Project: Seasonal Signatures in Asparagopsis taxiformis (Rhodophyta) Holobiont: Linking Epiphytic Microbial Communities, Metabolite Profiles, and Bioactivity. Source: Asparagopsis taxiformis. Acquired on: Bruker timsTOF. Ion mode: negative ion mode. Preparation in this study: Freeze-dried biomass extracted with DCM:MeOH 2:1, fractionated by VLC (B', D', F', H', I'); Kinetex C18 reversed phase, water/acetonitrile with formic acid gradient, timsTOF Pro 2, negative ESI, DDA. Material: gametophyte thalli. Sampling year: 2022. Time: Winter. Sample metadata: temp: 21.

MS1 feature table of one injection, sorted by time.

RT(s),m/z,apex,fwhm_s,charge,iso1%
376,352.2129,3.3e3,5,-,-
376,372.1183,2.6e3,5,-,-
376,197.1185,2.5e3,5,-,-
378,326.9071,1.9e3,6,-,-
378,166.9576,1.4e3,12,-,-
380,204.9135,2.2e3,152,-,-
380,210.8875,1.2e3,16,-,-
381,596.7293,2.2e3,9,-,-
381,404.6939,2.1e3,5,-,-
381,440.8609,1.8e3,39,-,-
382,224.0286,1.9e3,4,-,-
382,166.8974,1.3e3,14,-,-
383,400.8683,3.4e3,56,-,-
383,594.7312,2.0e3,18,-,-
384,312.9147,2.5e3,87,-,-
384,534.8209,2.4e3,8,-,-
384,311.2230,1.9e3,16,-,-
385,188.9056,2.4e3,156,-,-
385,536.8199,1.6e3,5,-,-
385,242.7901,1.4e3,24,-,-
385,240.7918,1.2e3,5,-,-
386,448.6441,2.0e3,5,-,-
387,450.6426,1.9e3,4,-,-
387,241.2175,1.5e3,21,-,-
388,310.8779,1.3e3,31,-,-
388,398.8098,1.3e3,11,-,-
389,179.1079,2.8e3,5,-,-
389,644.7318,2.7e3,9,-,-
389,594.7478,1.9e3,14,-,-
390,642.7351,3.0e3,12,-,-
390,514.8217,2.6e3,7,-,-
390,598.7445,1.9e3,13,-,-
391,402.7599,2.7e3,5,-,-
391,494.5926,1.8e3,7,-,-
391,492.5939,1.7e3,5,-,-
391,226.8738,1.6e3,13,-,-
391,332.8381,1.5e3,16,-,-
393,730.9247,2.4e3,25,-,-
393,814.8800,2.3e3,13,-,-
393,142.9175,1.9e3,12,-,-
394,271.2282,3.2e3,8,-,-
394,816.8796,2.2e3,11,-,-
394,103.0038,1.6e3,9,-,-
396,230.8314,3.5e3,12,-,-
396,680.4419,3.3e3,7,-,-
396,686.4359,3.0e3,7,-,-
396,892.7737,1.6e3,11,-,-
398,472.6089,3.1e3,7,-,-
398,462.6190,2.7e3,7,-,-
398,589.0318,2.2e3,26,-,-
398,237.1137,1.9e3,8,-,-
398,358.7391,1.7e3,7,-,-
398,670.9563,1.7e3,15,-,-
400,810.8501,3.2e3,20,-,-
400,812.8495,2.9e3,21,-,-
402,500.5872,3.7e3,7,-,-
402,362.7527,3.6e3,6,-,-
402,264.8201,3.6e3,12,-,-
402,632.5070,3.5e3,10,-,-
402,360.7545,3.5e3,6,-,-
402,262.8217,3.2e3,12,-,-
402,746.9537,2.3e3,16,-,-
402,160.9220,1.9e3,12,-,-
402,636.5012,1.9e3,12,-,-
402,630.5089,1.8e3,8,-,-
402,894.8124,1.7e3,15,-,-
402,778.9282,1.6e3,8,-,-
405,435.2792,2.4e3,10,-,-
405,552.8146,1.2e3,10,-,-
406,296.7608,1.3e3,12,-,-
409,255.1971,3.7e3,5,-,-
409,878.8173,3.6e3,6,-,-
409,244.9061,1.4e3,20,-,-
409,684.9523,1.1e3,5,-,-
410,596.7628,1.7e3,10,-,-
411,598.7630,2.6e3,19,-,-
411,600.7620,1.5e3,10,-,-
412,471.0682,3.0e3,7,-,-
412,162.9604,1.7e3,89,-,-
412,210.8874,1.6e3,11,-,-
412,523.0977,1.3e3,7,-,-
414,457.1260,3.4e3,8,-,-
414,359.1864,2.9e3,4,-,-
414,435.1444,2.5e3,7,-,-
414,413.0781,1.8e3,7,-,-
415,433.2601,2.5e3,7,-,-
415,415.0749,1.7e3,5,-,-
415,166.8977,1.5e3,19,-,-
416,762.3983,1.7e3,4,-,-
416,516.8117,1.6e3,13,-,-
416,290.7685,1.4e3,13,-,-
417,212.8382,3.7e3,45,-,-
417,758.4041,3.6e3,8,-,-
417,760.4023,3.4e3,8,-,-
417,596.7381,2.6e3,18,-,-
417,644.7246,2.3e3,6,-,-
417,756.4045,1.9e3,6,-,-
417,222.9150,1.2e3,8,-,-
418,598.7363,2.9e3,19,-,-
418,670.9748,2.7e3,9,-,-
418,672.9732,2.7e3,17,-,-
418,210.8403,2.0e3,43,-,-
419,502.5797,2.6e3,4,-,-
419,613.0300,2.6e3,8,-,-
419,504.5771,2.4e3,4,-,-
419,712.4153,1.5e3,6,-,-
420,642.6850,3.7e3,16,-,-
420,644.6837,2.3e3,14,-,-
420,312.8233,2.0e3,147,-,-
420,210.8875,1.6e3,5,-,-
421,329.2709,2.0e3,7,-,-
421,274.1819,1.8e3,7,-,-
421,258.8262,1.7e3,5,-,-
421,562.7596,1.6e3,12,-,-
421,440.8611,1.5e3,8,-,-
421,310.8787,1.3e3,7,-,-
422,514.6343,3.6e3,14,-,-
422,512.6357,3.0e3,14,-,-
424,365.1652,2.2e3,19,-,-
424,140.9784,2.2e3,166,-,-
424,706.7540,1.7e3,5,-,-
424,810.8377,1.6e3,15,-,-
425,660.7645,2.9e3,10,-,-
425,658.7662,2.5e3,10,-,-
425,578.8402,2.0e3,5,-,-
425,208.9082,1.7e3,9,-,-
426,118.9115,1.9e3,34,-,-
426,319.2261,1.9e3,9,-,-
426,292.7753,1.5e3,9,-,-
426,186.9264,1.4e3,7,-,-
428,429.0910,2.8e3,5,-,-
428,294.7758,2.7e3,12,-,-
428,427.0928,2.5e3,7,-,-
428,640.6878,2.4e3,14,-,-
428,178.8444,2.4e3,22,-,-
429,471.1409,2.2e3,8,-,-
429,808.8342,1.4e3,10,-,-
430,736.9112,3.2e3,18,-,-
430,342.7211,2.7e3,12,-,-
433,235.1341,2.8e3,4,-,-
433,319.2306,1.6e3,12,-,-
434,354.7476,2.4e3,10,-,-
434,860.8507,2.3e3,12,-,-
434,348.7544,2.2e3,11,-,-
435,258.8443,2.4e3,7,-,-
436,380.6772,2.6e3,9,-,-
436,136.8776,1.5e3,14,-,-
436,260.8416,1.3e3,5,-,-
437,388.6691,3.0e3,11,-,-
437,844.8749,1.4e3,11,-,-
439,438.6654,3.2e3,7,-,-
441,434.6694,3.4e3,4,-,-
441,243.8444,1.5e3,10,-,-
442,299.2593,2.6e3,11,-,-
442,283.2284,2.1e3,8,-,-
442,264.8197,1.5e3,11,-,-
442,430.6614,1.5e3,7,-,-
443,379.1927,3.6e3,8,-,-
443,220.8297,2.0e3,86,-,-
443,166.9577,1.2e3,13,-,-
445,361.0422,2.4e3,6,-,-
445,312.9148,2.1e3,38,-,-
445,808.9388,1.3e3,4,-,-
445,762.9499,1.3e3,13,-,-
445,226.8332,1.2e3,14,-,-
446,666.9429,1.4e3,5,-,-
446,668.9449,1.4e3,9,-,-
447,653.3025,2.9e3,5,-,-
447,445.1227,2.3e3,4,-,-
447,872.8507,1.8e3,7,-,-
448,423.1002,2.2e3,4,-,-
448,842.8722,1.2e3,9,-,-
449,606.9994,1.9e3,6,-,-
450,332.7599,3.3e3,5,-,-
450,334.7578,3.3e3,6,-,-
450,250.8355,2.8e3,6,-,-
450,254.8310,2.4e3,5,-,-
450,430.6976,1.9e3,5,-,-
450,208.9082,1.2e3,13,-,-
451,313.2386,2.7e3,5,-,-
453,890.8622,3.0e3,23,-,-
453,970.7874,1.6e3,10,-,-
453,782.8908,1.4e3,12,-,-
453,754.9170,1.3e3,5,-,-
454,752.9199,3.3e3,11,-,-
454,282.8261,2.9e3,9,-,-
454,278.8306,2.5e3,9,-,-
454,760.9082,2.1e3,9,-,-
454,440.6630,1.7e3,7,-,-
454,972.7858,1.7e3,10,-,-
454,345.2073,1.4e3,6,-,-
454,816.8696,1.3e3,5,-,-
455,315.2544,2.4e3,14,-,-
458,569.6223,2.9e3,7,-,-
458,494.6906,2.9e3,5,-,-
458,417.2104,1.5e3,7,-,-
459,379.1681,2.9e3,4,-,-
459,377.1700,2.9e3,6,-,-
459,984.7315,2.5e3,11,-,-
459,780.8931,1.8e3,9,-,-
